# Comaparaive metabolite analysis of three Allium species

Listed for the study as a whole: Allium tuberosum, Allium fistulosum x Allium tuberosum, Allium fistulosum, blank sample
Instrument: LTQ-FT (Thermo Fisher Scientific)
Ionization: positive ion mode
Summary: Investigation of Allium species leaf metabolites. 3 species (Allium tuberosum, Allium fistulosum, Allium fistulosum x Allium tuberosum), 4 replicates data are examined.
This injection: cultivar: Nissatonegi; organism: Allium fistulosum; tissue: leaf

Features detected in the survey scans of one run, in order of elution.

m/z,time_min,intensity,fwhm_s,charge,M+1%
415.198,3.51,2.1e4,18,-,-
821.410,3.51,1.8e4,55,-,-
1186.656,3.51,1.8e4,23,-,-
1119.730,3.51,1.6e4,51,-,-
812.921,3.51,1.6e4,7,-,-
540.939,3.51,1.4e4,10,-,-
810.321,3.51,1.4e4,27,-,-
1361.711,3.51,1.1e4,10,-,-
609.335,3.51,9.8e3,18,-,-
380.033,3.54,3.7e4,20,-,-
415.449,3.54,2.0e4,11,-,-
829.374,3.54,1.5e4,27,-,-
541.282,3.54,1.4e4,8,-,-
269.948,3.54,1.4e4,64,-,-
810.985,3.54,1.4e4,16,-,-
810.480,3.54,1.2e4,8,3,149
821.911,3.61,1.4e4,52,-,-
1218.519,3.63,1.5e4,65,-,-
818.398,3.63,1.5e4,17,2,62
626.345,3.63,1.3e4,20,-,-
1102.737,3.63,1.2e4,38,-,-
1220.568,3.63,9.8e3,33,-,-
553.597,3.65,8.2e4,16,-,-
553.931,3.65,2.3e4,23,-,-
810.306,3.65,1.6e4,85,-,-
1124.651,3.65,1.6e4,70,-,-
810.282,3.65,1.1e4,54,2,90
1217.599,3.65,9.9e3,17,1,119
309.993,3.68,3.3e4,8,-,-
540.605,3.68,2.2e4,8,3,59
834.911,3.68,2.0e4,21,-,-
1080.223,3.68,1.6e4,117,-,-
609.220,3.68,1.4e4,14,-,-
309.986,3.68,1.3e4,8,-,-
1103.671,3.68,9.5e3,52,-,-
829.876,3.70,1.6e4,7,-,-
1362.771,3.70,1.2e4,21,-,-
311.998,3.77,1.8e4,13,-,-
609.312,3.80,2.7e4,25,-,-
547.937,3.80,2.2e4,25,-,-
609.233,3.80,1.6e4,10,-,-
553.588,3.80,1.6e4,17,-,-
1123.718,3.80,1.5e4,23,-,-
810.483,3.80,1.3e4,23,-,-
829.847,3.80,1.1e4,13,-,-
311.991,3.87,2.0e4,20,-,-
611.269,3.87,1.0e4,11,-,-
553.931,3.89,1.6e4,18,-,-
1101.667,3.94,2.6e4,57,1,76
820.402,3.94,1.1e4,11,-,-
309.993,3.96,2.5e4,24,-,-
829.875,3.98,1.4e4,17,-,-
1080.858,3.98,1.1e4,17,-,-
376.038,4.01,8.2e4,16,-,-
540.613,4.01,7.8e4,6,3,102
309.004,4.01,7.4e4,34,-,-
265.954,4.01,6.8e4,36,-,-
311.001,4.01,6.8e4,26,-,-
811.377,4.01,6.4e4,23,-,-
267.951,4.01,6.4e4,18,-,-
380.033,4.01,3.5e4,58,-,-
609.313,4.01,3.0e4,23,-,-
810.321,4.01,3.0e4,6,-,-
810.471,4.01,2.9e4,8,-,-
309.991,4.01,2.8e4,23,-,-
834.409,4.01,2.7e4,7,-,-
811.883,4.01,2.3e4,7,-,-
1495.667,4.01,2.3e4,6,-,-
821.399,4.01,2.1e4,8,2,97
312.998,4.01,2.1e4,27,-,-
571.329,4.01,2.0e4,10,-,-
415.448,4.01,2.0e4,11,-,-
579.271,4.01,1.6e4,27,-,-
1254.538,4.01,1.5e4,27,-,-
830.895,4.01,1.5e4,11,-,-
1361.706,4.01,1.4e4,16,-,-
1101.765,4.01,1.2e4,16,-,-
570.819,4.01,1.1e4,10,-,-
307.989,4.01,1.0e4,13,-,-
810.270,4.01,9.7e3,17,2,73
810.797,4.01,9.6e3,18,-,-
820.152,4.10,1.1e4,13,-,-
1101.733,4.13,1.4e4,26,-,-
235.182,4.15,3.2e4,4,-,-
1139.617,4.17,1.1e4,23,-,-
986.311,4.20,1.6e4,43,-,-
1102.671,4.32,1.4e4,40,-,-
309.993,4.34,2.6e4,17,1,24
821.911,4.39,1.5e4,13,-,-
829.876,4.39,1.1e4,29,-,-
1220.571,4.46,1.1e4,29,-,-
609.217,4.46,1.0e4,88,-,-
540.940,4.48,1.3e4,17,-,-
811.376,4.51,3.5e4,7,-,-
379.039,4.51,1.5e4,37,-,-
269.948,4.51,1.5e4,37,-,-
236.185,4.53,5.0e4,7,-,-
310.002,4.53,5.0e4,10,-,-
307.997,4.53,4.2e4,19,1,17
553.933,4.63,2.9e4,6,-,-
415.199,4.63,2.0e4,10,-,-
415.449,4.63,1.8e4,53,-,-
814.991,4.63,1.2e4,50,-,-
610.245,4.63,1.2e4,46,-,-
267.951,4.65,7.1e4,21,-,-
265.954,4.65,6.4e4,23,-,-
553.254,4.65,1.5e4,20,3,53
821.913,4.65,1.5e4,19,-,-
313.992,4.67,2.1e4,33,-,-
986.312,4.70,1.5e4,105,-,-
681.593,4.70,9.9e3,10,-,-
236.184,4.74,4.4e4,11,-,-
310.001,4.74,4.2e4,21,-,-
377.042,4.77,1.1e4,50,-,-
380.032,4.79,3.1e4,10,-,-
541.282,4.82,1.1e4,23,-,-
819.917,4.82,1.0e4,28,-,-
236.184,4.93,4.5e4,20,-,-
311.001,4.96,6.2e4,19,-,-
307.997,4.96,3.1e4,23,-,-
415.198,4.98,1.4e4,9,-,-
810.322,5.01,1.1e4,14,-,-
1101.667,5.05,2.4e4,27,-,-
1217.600,5.05,9.8e3,10,-,-
235.182,5.08,2.7e4,6,-,-
821.400,5.08,1.4e4,28,1,60
829.374,5.10,1.5e4,100,1,52
307.994,5.12,2.5e4,17,-,-
844.461,5.12,1.5e4,41,-,-
810.973,5.12,1.5e4,27,-,-
541.281,5.12,9.8e3,18,-,-
609.314,5.15,2.3e4,30,-,-
380.033,5.17,3.9e4,17,-,-
553.931,5.17,2.8e4,17,-,-
579.272,5.17,1.5e4,48,-,-
834.912,5.17,1.5e4,121,-,-
540.605,5.17,1.3e4,18,-,-
269.948,5.17,1.3e4,18,-,-
1104.711,5.17,1.2e4,65,-,-
553.589,5.17,1.1e4,18,-,-
265.954,5.22,8.1e4,26,-,-
553.932,5.22,2.1e4,20,-,-
1220.569,5.22,1.2e4,30,-,-
811.889,5.22,1.0e4,24,-,-
415.701,5.24,9.7e3,7,-,-
821.409,5.27,1.9e4,28,-,-
312.998,5.31,2.6e4,31,-,-
1335.880,5.31,1.0e4,20,-,-
553.254,5.34,1.2e4,9,-,-
1254.543,5.34,1.1e4,20,-,-
376.040,5.48,8.4e4,6,-,-
236.184,5.48,5.0e4,11,-,-
269.948,5.48,1.3e4,44,-,-
553.597,5.57,8.3e4,50,-,-
265.954,5.57,8.3e4,7,-,-
267.951,5.57,7.1e4,55,-,-
609.241,5.57,5.8e4,224,-,-
811.377,5.57,5.6e4,80,-,-
1101.667,5.57,3.3e4,28,-,-
541.282,5.57,2.4e4,11,-,-
548.271,5.57,2.0e4,36,-,-
553.931,5.57,2.0e4,11,-,-
571.330,5.57,1.9e4,16,-,-
811.877,5.57,1.9e4,16,-,-
810.296,5.57,1.6e4,10,-,-
812.920,5.57,1.5e4,64,-,-
829.373,5.57,1.4e4,21,-,-
1361.714,5.57,1.4e4,6,-,-
609.220,5.57,1.3e4,17,-,-
415.449,5.57,1.2e4,21,-,-
1139.618,5.57,1.0e4,62,-,-
309.991,5.60,2.2e4,7,-,-
810.972,5.60,1.6e4,17,-,-
821.398,5.60,1.5e4,18,-,-
1254.539,5.60,1.4e4,11,-,-
985.320,5.62,1.1e4,43,-,-
236.184,5.67,4.0e4,16,-,-
265.954,5.69,5.0e4,7,-,-
829.875,5.69,9.9e3,27,2,64
309.995,5.76,6.6e4,10,-,-
415.199,5.76,1.7e4,9,-,-
265.954,5.79,6.4e4,16,1,13
1495.665,5.79,1.0e4,11,-,-
553.589,5.79,9.8e3,10,-,-
1115.021,5.81,1.1e4,33,-,-
1362.776,5.81,9.5e3,10,-,-
829.375,5.83,1.0e4,11,-,-
1123.648,5.88,2.2e4,180,-,-
235.182,5.90,3.4e4,23,-,-
609.312,5.90,2.9e4,38,-,-
553.931,5.90,1.8e4,26,-,-
547.936,5.90,1.4e4,21,-,-
1217.604,5.93,9.6e3,50,-,-
810.808,5.95,1.0e4,21,-,-
844.460,5.98,1.4e4,24,-,-
1218.519,5.98,1.4e4,28,-,-
1186.656,6.02,9.7e3,26,-,-
308.004,6.05,4.5e4,6,-,-
810.471,6.05,1.8e4,17,-,-
818.398,6.05,1.2e4,10,-,-
